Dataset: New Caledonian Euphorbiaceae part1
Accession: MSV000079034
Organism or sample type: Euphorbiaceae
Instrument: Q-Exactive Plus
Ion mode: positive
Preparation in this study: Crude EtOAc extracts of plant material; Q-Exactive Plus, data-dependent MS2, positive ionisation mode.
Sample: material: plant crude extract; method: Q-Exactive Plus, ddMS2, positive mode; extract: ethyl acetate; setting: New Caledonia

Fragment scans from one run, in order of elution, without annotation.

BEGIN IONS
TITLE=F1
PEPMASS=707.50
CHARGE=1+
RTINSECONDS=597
495.2662 100
439.2035 53
496.2695 24
383.1408 13
440.2069 11
551.3286 11
57.0706 5
552.3322 3
384.1450 2
END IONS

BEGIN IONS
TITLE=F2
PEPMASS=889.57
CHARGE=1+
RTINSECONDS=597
532.2429 100
550.2540 100
504.2486 88
610.2743 80
549.2487 65
592.2642 61
560.2379 57
503.2446 53
531.2397 51
551.2581 45
609.2703 44
522.2620 41
516.2486 35
533.2456 30
476.2148 30
611.2781 30
591.2600 29
559.2346 28
505.2541 25
515.2443 24
521.2599 23
561.2403 22
593.2674 22
475.2104 19
477.2199 18
486.2401 18
578.2486 16
485.2342 15
548.2407 13
523.2643 13
478.2303 13
564.2693 12
536.2393 12
518.2278 11
537.2437 11
542.2273 10
END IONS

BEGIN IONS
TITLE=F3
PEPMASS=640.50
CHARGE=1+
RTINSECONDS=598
640.5016 100
64.0506 14
64.0544 9
283.2642 7
81.0706 2
615.4880 2
95.0864 2
267.0064 2
111.1177 1
END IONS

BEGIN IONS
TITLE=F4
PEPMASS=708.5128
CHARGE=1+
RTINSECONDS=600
495.2668 100
439.2039 47
496.2708 17
551.3299 13
383.1416 10
440.2070 8
57.0707 5
552.3344 2
END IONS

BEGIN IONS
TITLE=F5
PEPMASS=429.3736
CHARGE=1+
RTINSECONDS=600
165.0913 100
57.0707 18
163.1120 15
205.1228 14
177.0914 13
71.0863 13
191.1069 12
149.0964 10
85.1018 7
95.0860 6
219.1384 6
164.0837 6
175.1119 5
81.0706 5
166.0945 5
69.0706 4
201.1280 4
109.1015 4
83.0864 3
187.1120 3
137.0963 3
159.1173 3
177.1273 3
139.0755 2
97.1015 2
173.1330 2
179.1073 2
END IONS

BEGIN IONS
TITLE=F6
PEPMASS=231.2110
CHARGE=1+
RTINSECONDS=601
231.2109 100
121.1015 73
123.1171 62
109.1016 57
95.0860 49
135.1170 41
107.0858 30
161.1326 29
81.0704 22
175.1485 20
111.1172 17
147.1170 16
149.1327 15
93.0704 13
64.0753 13
69.0705 13
137.1328 8
67.0549 8
189.1640 8
119.0856 7
133.1013 7
83.0859 7
105.0704 5
189.1132 5
110.1049 4
64.0718 3
148.0871 2
190.1084 2
97.1017 2
121.9666 2
163.1486 2
55.0550 2
95.0610 2
122.1045 2
162.1356 2
136.1205 2
END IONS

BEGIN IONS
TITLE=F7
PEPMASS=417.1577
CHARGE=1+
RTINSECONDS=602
417.1567 100
98.0968 23
182.1539 10
64.0781 9
151.0752 4
236.0100 4
336.1678 1
385.2341 1
153.0548 1
95.0858 1
169.0852 1
57.0703 1
161.1308 1
50.0595 1
END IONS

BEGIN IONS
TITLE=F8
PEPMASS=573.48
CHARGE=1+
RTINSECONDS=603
165.0910 100
164.0832 31
166.0944 23
205.1225 12
446.3750 7
69.0705 5
206.1258 5
57.0706 4
447.3788 4
203.1069 4
95.0859 4
83.0860 4
177.0912 3
81.0704 3
109.1017 3
136.0885 3
149.0959 3
55.0549 3
97.1016 3
428.3641 3
145.1223 2
191.1066 2
189.0915 2
137.0966 2
END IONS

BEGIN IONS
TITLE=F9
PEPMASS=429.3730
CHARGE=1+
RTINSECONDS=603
165.0909 100
57.0705 19
71.0861 16
163.1116 16
205.1222 14
177.0908 14
191.1067 13
149.0960 10
164.0830 7
85.1015 7
95.0857 6
219.1378 5
175.1113 5
109.1014 5
81.0704 5
166.0942 5
69.0704 4
83.0859 4
201.1272 3
137.0963 3
139.0751 3
159.1167 3
97.1015 3
173.1322 3
189.1277 3
55.0549 3
177.1265 3
187.1114 2
311.2946 2
215.1424 2
END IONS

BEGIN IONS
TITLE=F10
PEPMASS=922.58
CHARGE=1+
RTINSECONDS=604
844.5421 100
843.5391 95
826.5337 71
531.2394 67
515.2434 60
825.5306 60
559.2338 52
473.2327 45
854.5285 41
533.2545 40
853.5245 37
485.2321 36
503.2436 34
532.2437 33
516.2474 27
560.2372 26
459.2151 25
513.2290 22
591.2587 22
474.2360 21
514.2311 19
504.2487 18
845.5464 16
534.2563 16
810.5378 14
486.2328 14
592.2647 13
809.5382 13
460.2194 13
575.2630 12
827.5376 11
903.5613 11
549.2478 10
904.5618 10
886.5479 9
872.5076 8
END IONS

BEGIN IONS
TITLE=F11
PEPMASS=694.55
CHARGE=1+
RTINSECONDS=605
531.4749 100
532.4774 15
694.5540 14
85.0764 2
END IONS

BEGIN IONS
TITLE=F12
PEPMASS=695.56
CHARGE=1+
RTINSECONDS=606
531.4753 100
532.4788 52
695.5581 21
85.0765 9
63.8842 8
533.4783 2
165.0905 2
END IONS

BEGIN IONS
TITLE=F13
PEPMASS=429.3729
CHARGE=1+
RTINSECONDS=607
165.0910 100
57.0706 18
163.1116 15
71.0861 14
205.1223 13
177.0909 13
191.1066 13
149.0959 11
164.0831 7
85.1016 7
95.0858 7
175.1117 6
81.0705 5
166.0942 5
219.1379 5
69.0704 4
109.1014 4
201.1275 3
83.0859 3
187.1115 3
137.0955 3
233.1544 2
139.0753 2
173.1327 2
311.2946 2
159.1167 2
179.1064 2
97.1014 2
END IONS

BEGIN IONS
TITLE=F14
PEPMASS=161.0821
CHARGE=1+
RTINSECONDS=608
161.0821 100
120.0557 60
121.0636 47
93.0451 23
134.0713 20
79.0295 20
68.0500 14
80.0373 9
95.0607 7
119.0854 7
105.0702 6
96.0446 6
138.0658 5
107.0606 5
119.0603 4
67.0295 4
54.0345 4
81.0451 4
133.0634 4
92.0498 3
133.1013 3
159.0665 3
111.0554 2
135.0665 2
69.0453 2
66.0343 2
93.0702 1
144.0558 1
END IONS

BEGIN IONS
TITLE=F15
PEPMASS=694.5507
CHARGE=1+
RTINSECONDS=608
531.4744 100
694.5524 15
532.4779 15
END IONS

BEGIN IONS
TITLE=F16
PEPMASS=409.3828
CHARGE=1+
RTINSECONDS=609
95.0858 100
109.1012 65
81.0703 53
121.1012 41
123.1168 30
137.1324 28
107.0857 27
69.0705 25
135.1167 22
133.1012 20
149.1321 20
161.1321 18
111.1170 17
147.1165 17
257.2249 16
243.2107 16
409.3830 15
175.1479 14
231.2106 14
203.1789 13
189.1635 13
259.2425 12
119.0856 12
271.2417 12
83.0860 11
217.1958 11
177.1639 11
163.1476 10
245.2268 9
67.0547 9
97.1014 5
93.0702 5
151.1479 5
229.1937 5
191.1788 4
215.1791 4
END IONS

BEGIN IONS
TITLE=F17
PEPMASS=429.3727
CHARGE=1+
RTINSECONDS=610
165.0907 100
57.0705 17
163.1114 16
205.1219 16
71.0860 13
191.1062 13
177.0906 13
149.0959 10
164.0829 9
85.1015 8
95.0859 6
219.1375 6
175.1114 6
81.0702 6
166.0943 5
69.0704 4
109.1011 4
187.1114 3
201.1268 3
139.0750 3
83.0858 3
173.1322 2
311.2932 2
177.1263 2
137.0955 2
97.1016 2
END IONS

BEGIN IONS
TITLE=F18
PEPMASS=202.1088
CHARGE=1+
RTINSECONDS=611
161.0822 100
120.0558 15
202.1094 12
179.0924 6
93.0451 6
79.0297 5
162.0879 4
134.0714 3
121.0633 3
145.1012 2
119.0606 2
68.0501 2
159.1166 2
END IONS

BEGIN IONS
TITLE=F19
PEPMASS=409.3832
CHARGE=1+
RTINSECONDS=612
95.0859 100
109.1013 70
81.0703 47
137.1322 42
123.1165 32
121.1009 28
149.1325 24
163.1479 22
69.0704 21
135.1167 20
107.0858 20
161.1325 19
133.1012 17
93.0701 15
119.0856 14
231.2103 14
243.2101 9
83.0857 8
111.1172 8
257.2263 8
203.1802 8
147.1165 8
189.1635 8
67.0547 7
175.1484 7
409.3848 6
97.1013 6
271.2417 6
191.1796 6
229.1945 5
217.1950 5
57.0705 5
259.2410 5
245.2257 5
177.1640 4
119.0585 4
END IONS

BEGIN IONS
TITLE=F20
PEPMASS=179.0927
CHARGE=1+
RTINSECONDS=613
137.0820 100
95.0607 31
56.0138 28
97.0400 19
179.0924 16
136.0870 13
110.0714 10
138.1023 9
162.1019 7
97.0762 7
120.0555 6
68.0499 6
96.0559 5
161.0816 4
112.0872 4
137.1060 3
109.0760 2
139.0975 2
111.0920 2
END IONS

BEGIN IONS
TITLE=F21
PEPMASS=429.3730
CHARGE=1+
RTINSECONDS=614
165.0909 100
57.0706 16
71.0861 15
163.1117 15
205.1222 13
191.1068 13
177.0909 13
149.0960 12
164.0831 8
85.1016 8
95.0858 8
81.0703 6
175.1114 6
219.1377 5
109.1012 5
166.0943 4
83.0859 3
69.0703 3
311.2937 3
137.0961 3
97.1015 3
177.1265 3
159.1167 3
201.1273 2
187.1121 2
189.1273 2
233.1540 2
67.0548 2
123.1166 2
139.0753 2
END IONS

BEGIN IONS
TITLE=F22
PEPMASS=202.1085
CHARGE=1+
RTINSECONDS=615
161.0820 100
120.0557 17
202.1087 14
79.0294 6
179.0923 6
93.0451 5
121.0639 5
134.0705 5
162.0871 3
END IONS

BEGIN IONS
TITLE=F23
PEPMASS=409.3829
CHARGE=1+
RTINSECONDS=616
95.0859 100
137.1324 63
81.0703 57
109.1014 55
121.1012 32
123.1169 31
149.1323 28
231.2104 27
135.1168 26
107.0858 22
69.0704 19
271.2417 19
133.1013 15
111.1170 15
175.1481 14
147.1167 14
163.1478 14
161.1323 13
177.1636 13
83.0860 12
409.3839 11
257.2264 10
119.0858 10
203.1794 10
259.2422 10
93.0703 9
285.2566 8
189.1638 8
191.1792 7
151.1479 7
67.0549 7
245.2250 6
105.0699 6
57.0705 6
97.1019 6
217.1943 6
END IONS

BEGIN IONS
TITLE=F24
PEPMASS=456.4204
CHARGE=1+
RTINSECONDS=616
456.4198 100
81.0703 22
60.0451 12
95.0859 5
93.0704 5
71.0861 5
70.0656 4
107.0858 4
109.1013 4
121.1013 4
147.1169 4
135.1168 3
97.1015 3
397.3826 3
438.4105 3
85.1015 3
123.1171 3
57.0706 3
69.0705 3
149.1319 3
111.1171 3
105.0699 3
175.1477 3
161.1324 2
215.1789 2
83.0858 2
201.1641 2
159.1167 2
133.1015 2
145.1011 2
203.1794 2
137.1322 2
119.0856 1
67.0547 1
163.1482 1
189.1643 1
END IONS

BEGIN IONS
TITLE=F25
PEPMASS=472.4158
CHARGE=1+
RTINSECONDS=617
454.4044 100
472.4143 90
81.0703 25
455.4089 21
58.0294 18
395.3678 16
95.0858 14
159.1171 12
147.1171 10
69.0705 10
71.0861 10
161.1323 10
133.1012 9
60.0450 9
109.1013 8
121.1016 8
57.0705 7
397.3821 7
145.1010 7
83.0859 7
111.1169 7
437.3759 7
149.1324 7
173.1326 7
85.1016 7
93.0702 6
135.1171 6
107.0859 6
97.1015 5
123.1169 3
105.0701 3
187.1483 3
119.0854 3
436.3951 3
137.1320 3
255.2110 3
END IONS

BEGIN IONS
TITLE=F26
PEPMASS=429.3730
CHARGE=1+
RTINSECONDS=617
165.0912 100
57.0707 18
71.0862 15
163.1118 14
205.1224 14
191.1068 13
177.0911 13
149.0962 11
164.0832 10
95.0860 9
85.1017 8
81.0705 8
175.1118 6
69.0706 6
219.1380 5
109.1015 5
166.0943 5
83.0859 4
159.1172 4
201.1275 4
311.2937 3
187.1118 3
173.1327 3
429.3747 3
97.1018 3
139.0756 2
189.1279 2
137.0962 2
177.1278 2
145.1013 2
67.0548 2
135.0804 2
233.1534 2
END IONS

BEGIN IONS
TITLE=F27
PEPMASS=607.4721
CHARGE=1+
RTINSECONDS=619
589.4613 100
607.4721 55
323.1639 27
590.4647 19
546.4426 13
341.1752 10
547.4476 6
519.4193 6
469.3673 6
81.0703 4
95.0859 4
324.1683 3
END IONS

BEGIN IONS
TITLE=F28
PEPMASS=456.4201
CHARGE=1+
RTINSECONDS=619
456.4194 100
81.0703 20
60.0450 12
70.0657 7
95.0856 5
93.0701 5
438.4077 5
147.1165 4
71.0861 4
107.0857 4
109.1013 3
161.1322 3
57.0705 3
97.1016 3
135.1169 3
85.1015 3
111.1170 3
397.3814 3
69.0704 3
105.0700 2
121.1013 2
133.1011 2
123.1168 2
83.0859 2
149.1323 2
159.1172 2
119.0853 2
201.1624 2
163.1481 2
175.1486 2
215.1792 2
187.1482 1
137.1323 1
67.0546 1
145.1010 1
189.1637 1
END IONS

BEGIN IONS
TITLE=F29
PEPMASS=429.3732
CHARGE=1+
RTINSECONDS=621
165.0907 100
57.0705 17
163.1114 15
71.0860 14
205.1218 13
177.0907 13
191.1062 12
149.0958 11
85.1014 8
95.0857 8
164.0826 8
64.0523 7
81.0702 6
219.1377 5
166.0942 5
175.1113 5
69.0703 4
83.0858 4
201.1274 3
311.2946 3
109.1012 3
97.1013 3
187.1115 3
177.1268 2
233.1531 2
137.0956 2
173.1325 2
159.1169 2
END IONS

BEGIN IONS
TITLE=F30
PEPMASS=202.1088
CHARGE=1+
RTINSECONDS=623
161.0820 100
120.0557 14
202.1086 11
93.0449 6
79.0295 6
121.0636 5
162.0870 4
179.0928 4
134.0714 4
119.0603 3
114.9564 3
96.0448 2
END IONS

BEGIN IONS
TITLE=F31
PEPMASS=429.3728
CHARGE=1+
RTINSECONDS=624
165.0909 100
57.0705 19
163.1116 15
205.1222 14
71.0861 12
177.0910 12
164.0830 11
191.1065 10
149.0959 10
85.1016 7
95.0858 6
219.1373 5
81.0702 5
175.1114 5
69.0704 5
166.0943 4
83.0858 4
311.2948 4
109.1015 4
201.1275 3
187.1118 3
137.0965 3
173.1326 3
67.0548 2
177.1273 2
189.1271 2
215.1428 2
179.1068 2
135.0802 2
139.0755 2
END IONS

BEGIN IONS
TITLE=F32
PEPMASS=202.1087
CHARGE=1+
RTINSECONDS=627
161.0820 100
120.0558 14
202.1085 11
179.0931 6
93.0449 5
162.0875 5
79.0297 5
134.0714 3
121.0635 3
68.0500 3
114.9562 3
95.0608 2
END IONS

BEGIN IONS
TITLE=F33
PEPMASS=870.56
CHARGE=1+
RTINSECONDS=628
533.2546 100
593.2756 54
592.2674 36
459.2175 19
519.2375 10
460.2232 9
531.2389 8
532.2429 7
492.2514 4
591.2599 4
64.0485 4
461.2296 3
491.2446 3
520.2424 3
560.2391 3
565.2823 3
505.2197 2
577.2422 2
END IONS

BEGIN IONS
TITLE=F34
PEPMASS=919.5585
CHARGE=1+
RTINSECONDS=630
491.2444 100
563.2645 74
519.2791 65
477.2706 49
503.2454 48
518.2300 45
535.2646 38
475.2114 35
505.2599 28
531.2381 27
504.2518 24
549.2527 23
506.2653 21
492.2510 20
515.2422 20
651.2783 20
420.2301 17
564.2688 15
460.2249 15
452.2191 13
448.2601 13
521.2191 13
545.2514 13
536.2382 13
507.2720 12
520.2775 11
534.2583 11
591.2546 10
485.2310 10
473.2288 10
490.2339 10
476.2610 10
633.2675 9
447.2525 9
607.2508 9
604.2620 9
END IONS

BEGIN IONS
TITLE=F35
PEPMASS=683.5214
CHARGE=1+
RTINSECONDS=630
683.5242 100
121.1010 7
81.0704 6
77.0812 5
86.9763 5
95.0861 5
193.8272 5
449.0462 5
311.2974 5
87.9146 4
127.1459 4
98.0986 4
END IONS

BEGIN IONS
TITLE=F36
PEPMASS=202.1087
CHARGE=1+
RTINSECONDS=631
161.0821 100
120.0558 16
202.1089 13
93.0450 6
179.0931 6
162.0864 4
79.0295 4
121.0635 4
119.0605 3
68.0500 3
134.0711 3
114.9561 3
95.0606 3
END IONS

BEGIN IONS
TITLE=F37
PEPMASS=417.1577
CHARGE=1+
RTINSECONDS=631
417.1578 100
98.0969 22
182.1544 11
151.0754 8
135.1157 2
201.9864 2
86.1174 2
236.0121 2
128.1686 2
270.0621 2
END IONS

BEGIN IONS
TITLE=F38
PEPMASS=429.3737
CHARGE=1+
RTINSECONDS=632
165.0910 100
57.0706 16
163.1116 14
71.0861 13
205.1221 12
191.1067 12
177.0908 11
164.0831 10
149.0959 9
85.1016 7
95.0858 6
175.1120 5
219.1390 5
166.0938 5
81.0705 4
69.0704 4
83.0861 4
109.1015 4
311.2938 3
159.1172 3
177.1272 3
187.1120 3
137.0961 3
97.1014 3
201.1268 2
139.0753 2
END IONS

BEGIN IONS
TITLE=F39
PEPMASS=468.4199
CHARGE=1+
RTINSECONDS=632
81.0704 100
69.0704 69
95.0860 55
84.0812 43
109.1012 29
468.4223 27
123.1169 25
107.0861 25
93.0702 23
121.1014 22
152.1431 17
67.0548 17
149.1326 15
135.1169 14
147.1170 14
119.0855 14
137.1320 12
83.0859 11
70.0657 11
60.0449 10
161.1328 10
96.0810 6
79.0546 6
203.0703 6
105.0704 5
150.1274 5
86.0603 5
368.3518 5
133.1013 5
108.0812 5
72.0813 5
159.1163 5
122.0964 4
112.0755 4
55.0548 4
110.0966 4
END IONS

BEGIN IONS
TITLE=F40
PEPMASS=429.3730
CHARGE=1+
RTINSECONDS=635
165.0908 100
163.1116 16
57.0705 15
205.1220 14
191.1065 12
164.0830 12
177.0909 11
71.0861 11
149.0960 11
85.1015 7
95.0858 7
81.0703 6
175.1116 6
219.1373 5
166.0943 5
311.2945 5
69.0704 4
201.1269 3
109.1013 3
187.1114 3
83.0860 3
137.0958 2
189.1271 2
173.1325 2
END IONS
